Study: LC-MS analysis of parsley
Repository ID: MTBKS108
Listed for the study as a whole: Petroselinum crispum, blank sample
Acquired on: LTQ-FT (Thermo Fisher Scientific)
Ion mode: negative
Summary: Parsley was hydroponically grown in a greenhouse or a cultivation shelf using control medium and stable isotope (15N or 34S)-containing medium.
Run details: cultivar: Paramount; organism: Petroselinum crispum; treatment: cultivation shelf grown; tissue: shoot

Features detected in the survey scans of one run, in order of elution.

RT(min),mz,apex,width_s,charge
51.34,905.3662,3.1e4,14,1
51.34,929.4603,2.4e4,11,1
51.34,889.3711,2.1e4,13,1
51.37,605.3179,4.7e4,18,1
51.37,615.2657,3.6e4,16,1
51.40,995.3409,5.7e4,16,1
51.40,448.2269,3.8e4,12,-
51.47,765.1879,3.3e4,14,1
51.51,1097.3731,6.8e4,24,1
51.51,581.2452,2.1e4,24,-
51.55,510.2191,8.5e4,24,-
51.55,941.4604,6.3e4,13,1
51.55,483.2002,3.2e4,22,1
51.58,635.2554,2.8e4,17,-
51.58,577.2868,2.5e4,19,-
51.58,552.7989,2.4e4,17,-
51.61,1197.4262,4.1e4,14,1
51.64,614.2087,5.1e4,22,-
51.64,1101.2741,3.6e4,14,-
51.64,909.4704,3.5e4,20,-
51.64,979.3106,3.3e4,14,1
51.64,837.3767,2.8e4,14,-
51.64,513.2553,2.7e4,21,-
51.64,502.5363,2.3e4,21,-
51.64,1009.5228,2.2e4,12,-
51.68,1103.3839,5.6e4,22,1
51.68,881.3663,5.3e4,19,1
51.68,941.3303,3.1e4,21,1
51.68,561.6376,2.2e4,22,-
51.72,469.2179,9.1e4,20,1
51.72,562.9553,8.3e4,22,-
51.72,614.7437,8.2e4,20,-
51.72,1071.4309,8.1e4,14,1
51.72,964.8358,7.4e4,22,-
51.72,750.2118,7.0e4,22,1
51.72,291.1812,6.9e4,15,1
51.72,865.3717,6.2e4,15,1
51.72,561.1997,6.1e4,20,-
51.72,519.2146,6.0e4,22,1
51.72,516.9774,5.9e4,22,-
